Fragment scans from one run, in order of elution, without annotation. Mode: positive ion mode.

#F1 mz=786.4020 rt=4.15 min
300.1523 <100>
278.1208 <19>
402.1096 <17>
211.1110 <13>
342.1400 <13>
720.3264 <13>
269.1615 <12>
225.1371 <12>
310.0883 <12>
635.0234 <12>

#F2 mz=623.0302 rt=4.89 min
623.0338 <100>
477.9944 <49>
311.9745 <41>
201.1284 <34>
458.2697 <33>
352.8156 <33>
415.9718 <33>
577.2539 <33>
551.7133 <32>
556.8568 <32>

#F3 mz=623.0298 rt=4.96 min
623.0317 <100>
540.0000 <62>
244.1686 <38>
351.9670 <37>
159.1114 <36>
287.1253 <35>
225.1730 <34>
273.0338 <33>
539.2755 <32>
358.2170 <29>

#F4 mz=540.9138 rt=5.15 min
354.9433 <100>
352.9460 <69>
379.0316 <52>
381.0297 <39>
540.9139 <27>
210.0659 <22>
538.9139 <18>
153.0002 <15>
355.9489 <14>
380.0372 <13>

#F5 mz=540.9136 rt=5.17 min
352.9460 <100>
354.9448 <93>
379.0318 <78>
381.0280 <73>
540.9116 <46>
353.9485 <27>
152.9986 <26>
355.9471 <19>
382.0331 <15>
380.0337 <14>

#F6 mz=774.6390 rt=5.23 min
184.0719 <100>
185.0730 <27>
143.1173 <17>
151.0347 <14>
723.1525 <12>
469.1734 <12>
120.0832 <11>
136.0706 <11>
322.2620 <11>
429.1960 <11>

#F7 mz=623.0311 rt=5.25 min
623.0367 <100>
120.0806 <60>
540.0106 <57>
116.0763 <40>
558.0048 <40>
238.1245 <37>
165.0816 <36>
183.1538 <34>
282.2753 <34>
341.3099 <34>

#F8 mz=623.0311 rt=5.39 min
623.0359 <100>
159.1115 <91>
308.2013 <85>
265.2689 <76>
197.1900 <75>
540.0153 <69>
620.7185 <69>
428.9200 <66>
477.9898 <65>
172.1045 <64>

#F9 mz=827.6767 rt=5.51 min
184.0723 <100>
103.1212 <19>
119.0463 <17>
810.6589 <13>
458.0618 <13>
690.2839 <12>
342.6591 <12>
213.0828 <12>
355.1761 <12>
378.2154 <11>

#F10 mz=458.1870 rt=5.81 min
337.2030 <100>
319.1916 <52>
338.2047 <22>
355.2146 <20>
320.1975 <11>
339.2013 <11>
321.2054 <8>
356.2174 <7>
314.1801 <6>
350.0507 <6>

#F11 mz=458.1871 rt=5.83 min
337.2009 <100>
319.1921 <26>
338.2078 <25>
355.2130 <23>
320.1949 <15>
315.2875 <15>
417.1609 <13>
112.0596 <12>
252.1001 <11>
297.9747 <11>

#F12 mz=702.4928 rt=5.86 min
288.2888 <100>
184.0722 <50>
289.2916 <37>
290.2987 <15>
303.2228 <15>
332.2988 <14>
173.1230 <13>
159.0924 <13>
437.1938 <13>
256.1756 <12>

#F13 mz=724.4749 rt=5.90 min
437.1913 <100>
438.1964 <30>
184.0721 <19>
333.7465 <8>
338.1944 <7>
722.6768 <7>
164.9259 <7>
310.3170 <7>
309.1793 <7>
313.3318 <6>

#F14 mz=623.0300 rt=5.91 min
623.0341 <100>
337.1037 <95>
477.9832 <79>
427.5255 <67>
184.0994 <62>
327.0042 <60>
104.1087 <59>
184.0738 <59>
373.3061 <59>
222.1912 <57>

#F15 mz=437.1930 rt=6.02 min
437.1924 <100>
303.1188 <12>
266.2813 <10>
233.0018 <6>
98.9870 <5>
166.0331 <5>
153.0913 <4>
282.2782 <4>
184.0709 <4>
284.2999 <4>

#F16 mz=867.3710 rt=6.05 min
453.1661 <100>
454.1698 <30>
455.1706 <14>
313.2698 <7>
437.1897 <4>

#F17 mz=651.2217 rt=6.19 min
337.1026 <100>
437.2011 <15>
338.1078 <14>
184.0718 <14>
453.3513 <9>
336.2643 <9>
331.2091 <8>
371.2157 <8>
336.1403 <8>
338.0638 <8>

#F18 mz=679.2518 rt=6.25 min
365.1350 <100>
337.1014 <52>
366.1388 <27>
339.1064 <15>
338.1063 <11>
364.7558 <6>
367.1396 <6>
144.0640 <5>
350.2517 <5>
635.2696 <5>

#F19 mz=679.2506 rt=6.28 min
365.1319 <100>
337.1032 <78>
366.1392 <54>
338.1064 <19>
184.0724 <15>
367.1427 <8>
289.6876 <7>
201.1257 <6>
363.3673 <6>
116.0720 <6>

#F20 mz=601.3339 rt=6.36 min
341.3042 <100>
155.0066 <36>
282.2753 <25>
385.2215 <18>
268.8062 <16>
165.0891 <15>
301.1364 <15>
430.2586 <15>
249.0383 <14>
138.1140 <13>

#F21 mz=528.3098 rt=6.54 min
341.3024 <100>
387.2834 <49>
389.3032 <40>
342.3049 <40>
155.0082 <32>
421.2681 <28>
173.0183 <24>
340.2887 <21>
388.2856 <19>
354.3008 <16>

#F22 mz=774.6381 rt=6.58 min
184.0716 <100>
185.0759 <17>
476.2726 <16>
186.0720 <11>
264.2691 <8>
321.1562 <8>
659.2761 <7>
105.1149 <7>
415.2275 <7>
342.3681 <7>

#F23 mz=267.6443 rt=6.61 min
136.9302 <100>
98.9840 <66>
154.9404 <39>
184.0711 <27>
228.9764 <26>
172.9469 <23>
192.9552 <22>
157.9724 <19>
123.0815 <16>
240.0988 <16>

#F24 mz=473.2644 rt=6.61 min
433.2291 <100>
415.2201 <14>
434.2338 <12>
313.2726 <8>
194.9981 <6>
309.8329 <5>
470.4238 <5>
258.2126 <4>
155.0503 <4>
133.1002 <4>

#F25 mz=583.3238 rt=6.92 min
155.0090 <100>
286.3075 <98>
242.2829 <33>
98.9844 <16>
184.0723 <16>
365.1355 <16>
157.0095 <14>
287.3110 <13>
342.3094 <12>
249.2548 <12>

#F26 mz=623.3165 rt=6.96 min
365.1360 <100>
184.0744 <96>
443.2571 <60>
203.0476 <50>
341.3036 <48>
321.2393 <43>
444.2581 <42>
366.1375 <40>
265.0035 <34>
477.9929 <34>

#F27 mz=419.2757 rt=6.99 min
419.2783 <100>
146.9800 <26>
133.0636 <19>
110.0724 <19>
149.0696 <18>
174.9852 <18>
95.0893 <17>
98.0597 <17>
402.3295 <17>
129.0903 <17>

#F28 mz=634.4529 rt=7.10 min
133.0865 <100>
291.2306 <83>
184.0704 <55>
177.1096 <45>
292.2353 <39>
247.2055 <30>
121.0656 <23>
134.0872 <20>
299.1770 <20>
491.2823 <20>

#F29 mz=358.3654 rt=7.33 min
358.3649 <100>
133.1002 <16>
106.0836 <15>
340.3577 <14>
163.0778 <14>
184.0754 <10>
147.1148 <10>
159.1188 <9>
252.2706 <9>
267.2863 <9>

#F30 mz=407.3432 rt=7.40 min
184.0722 <100>
264.2658 <71>
265.2706 <19>
185.0715 <16>
376.7784 <10>
364.3518 <8>
385.9205 <8>
359.6822 <8>
335.2042 <7>
171.0109 <7>

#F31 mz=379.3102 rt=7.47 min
379.3087 <100>
184.0728 <27>
337.2125 <12>
264.2671 <11>
206.0982 <10>
377.3535 <9>
108.0888 <9>
292.2942 <9>
172.0809 <9>
133.1025 <9>

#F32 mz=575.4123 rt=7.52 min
575.4122 <100>
270.3120 <22>
184.0732 <21>
573.4210 <20>
264.2577 <17>
373.2331 <17>
97.1014 <15>
141.1064 <14>
203.1013 <14>
325.2092 <13>

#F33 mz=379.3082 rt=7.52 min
379.3099 <100>
184.0724 <20>
264.2650 <13>
377.3499 <11>
337.3332 <10>
322.3511 <10>
279.7494 <9>
179.1433 <9>
341.1998 <9>
265.2663 <9>

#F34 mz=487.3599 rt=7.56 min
487.3601 <100>
184.0780 <15>
132.1068 <9>
322.2262 <8>
484.5283 <8>
277.9666 <8>
123.1213 <7>
353.2679 <7>
448.2736 <7>
258.2703 <6>

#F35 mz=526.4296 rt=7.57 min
184.0715 <100>
133.0841 <27>
258.1106 <24>
508.3635 <22>
111.1210 <22>
258.2745 <22>
341.2964 <21>
271.1942 <20>
286.3085 <19>
426.4122 <18>

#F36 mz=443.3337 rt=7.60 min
443.3338 <100>
184.0695 <23>
185.1571 <14>
179.0769 <13>
198.9666 <12>
252.1478 <10>
264.2733 <9>
263.1364 <9>
367.3860 <9>
104.1067 <9>

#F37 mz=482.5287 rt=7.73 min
482.5278 <100>
465.3530 <35>
254.2814 <33>
99.0911 <30>
339.2932 <26>
466.3448 <24>
240.2675 <17>
184.0775 <17>
379.3619 <17>
341.3053 <16>

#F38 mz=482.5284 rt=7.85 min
482.5279 <100>
184.0703 <26>
254.2822 <21>
310.3020 <17>
121.0631 <16>
342.3046 <15>
269.2105 <13>
465.4642 <13>
341.3047 <12>
179.1431 <12>

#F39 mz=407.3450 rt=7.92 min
184.0716 <100>
264.2674 <63>
265.2678 <19>
185.0777 <13>
313.2045 <11>
392.3802 <8>
407.3437 <8>
331.2164 <7>
151.0738 <6>
388.1655 <5>

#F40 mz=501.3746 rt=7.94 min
501.3760 <100>
129.0895 <18>
442.3549 <11>
268.0641 <10>
453.3983 <9>
287.1594 <9>
107.0828 <9>
275.0118 <9>
180.1052 <8>
158.0627 <8>

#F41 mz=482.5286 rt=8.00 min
482.5285 <100>
254.2838 <24>
184.0741 <21>
464.5166 <19>
282.3161 <15>
149.1279 <14>
223.1701 <9>
336.0274 <9>
153.1110 <9>
156.9947 <9>

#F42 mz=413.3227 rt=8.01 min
413.3206 <100>
331.2111 <24>
184.0732 <22>
157.1068 <21>
286.3109 <19>
295.1916 <19>
394.3428 <19>
355.2024 <18>
185.0775 <17>
394.4045 <16>

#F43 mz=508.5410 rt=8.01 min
508.5432 <100>
184.0719 <24>
387.2652 <13>
425.4058 <13>
301.0161 <12>
273.2541 <12>
224.1631 <11>
314.1980 <11>
286.7921 <11>
434.3511 <11>

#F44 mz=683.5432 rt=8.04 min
353.2645 <100>
354.2676 <27>
184.0725 <12>
351.2514 <12>
126.0523 <9>
352.2559 <9>
510.4544 <8>
223.0543 <6>
179.9717 <6>
155.1049 <6>

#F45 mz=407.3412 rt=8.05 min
407.3409 <100>
184.0718 <54>
264.2650 <30>
124.9994 <11>
265.2749 <7>
382.3439 <4>
337.2163 <4>
182.0820 <3>
272.1608 <3>
349.2071 <3>

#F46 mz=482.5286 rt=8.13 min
482.5278 <100>
99.0919 <23>
258.2772 <23>
341.3150 <20>
325.2413 <17>
464.5193 <17>
254.2828 <16>
286.3087 <12>
310.3057 <12>
439.3968 <11>

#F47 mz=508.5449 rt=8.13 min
508.5425 <100>
184.0703 <26>
99.0898 <19>
493.5298 <13>
203.0871 <12>
252.1633 <12>
393.1789 <12>
383.7600 <11>
230.2605 <10>
258.1521 <10>

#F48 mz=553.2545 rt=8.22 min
553.2545 <100>
410.3675 <11>
409.3612 <11>
270.2760 <8>
235.1367 <8>
223.0630 <8>
142.0264 <7>
424.3005 <7>
355.0728 <7>
515.1717 <7>

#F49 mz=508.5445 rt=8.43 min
508.5462 <100>
184.0695 <10>
109.1019 <9>
149.0284 <6>
207.0699 <5>
181.0187 <5>
368.3412 <5>
216.0560 <5>
333.1875 <5>
490.3644 <5>

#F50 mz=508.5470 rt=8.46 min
508.5465 <100>
184.0706 <6>
95.0886 <6>
149.0260 <6>
123.1192 <6>
382.3985 <6>
389.2709 <6>
96.0817 <5>
113.0953 <5>
284.1589 <5>

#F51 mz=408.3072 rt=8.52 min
184.0706 <100>
250.1724 <83>
264.2653 <56>
150.0900 <46>
178.1181 <30>
192.1343 <27>
124.9985 <24>
164.1028 <19>
265.2690 <18>
108.0434 <16>

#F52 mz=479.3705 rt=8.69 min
419.3444 <100>
464.5253 <89>
479.3691 <86>
254.2844 <60>
105.0725 <52>
339.2902 <51>
109.1001 <49>
184.0709 <46>
252.1388 <42>
123.0973 <39>

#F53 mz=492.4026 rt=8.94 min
492.4041 <100>
254.2468 <40>
434.3351 <23>
264.2600 <19>
281.1946 <17>
431.3088 <17>
184.0744 <16>
266.2789 <15>
418.3684 <14>
432.3115 <14>

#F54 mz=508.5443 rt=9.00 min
508.5467 <100>
254.2453 <21>
447.3815 <8>
256.2630 <5>
187.1571 <5>
448.3807 <4>
137.1299 <4>
163.1512 <4>
187.9656 <3>
253.1112 <3>

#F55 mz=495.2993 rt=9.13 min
495.2983 <100>
492.3992 <27>
436.5006 <10>
307.1383 <9>
184.0704 <8>
262.2153 <8>
308.3264 <8>
493.3997 <8>
223.0933 <8>
347.1379 <8>

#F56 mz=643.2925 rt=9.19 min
643.2917 <100>
286.3111 <7>
389.2870 <7>
247.2446 <6>
111.1149 <5>
144.0738 <5>
380.2057 <5>
309.2321 <5>
204.0916 <5>
311.2524 <5>

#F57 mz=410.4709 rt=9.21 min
410.4700 <100>
109.1013 <19>
184.0703 <15>
95.0859 <13>
264.2642 <11>
275.1736 <10>
301.2131 <10>
163.1439 <10>
331.2892 <10>
382.7216 <10>

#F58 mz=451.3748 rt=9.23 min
254.2823 <100>
451.3790 <73>
226.2535 <72>
449.2930 <58>
228.0988 <52>
211.0888 <51>
179.1514 <50>
449.3507 <49>
240.2336 <48>
339.2968 <47>

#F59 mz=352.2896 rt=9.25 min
184.0718 <100>
264.2668 <69>
265.2705 <15>
185.0742 <13>
125.0003 <11>
180.1719 <5>

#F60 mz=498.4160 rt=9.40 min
254.2464 <100>
272.2531 <48>
244.2605 <27>
255.2512 <14>
495.5639 <13>
184.0703 <11>
173.1288 <10>
245.2629 <10>
422.4026 <10>
273.2574 <10>

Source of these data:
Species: Homo sapiens
Mass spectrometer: maXis
Study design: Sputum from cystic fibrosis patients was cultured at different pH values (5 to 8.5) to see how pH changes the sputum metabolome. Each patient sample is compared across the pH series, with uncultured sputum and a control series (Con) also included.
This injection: dose: pH 8.5; treatment: culture in medium at set pH; clinical group: cystic fibrosis; material: cystic fibrosis sputum
Project: WinCF pH Experiment Dec 2015
Tags: Cystic Fibrosis
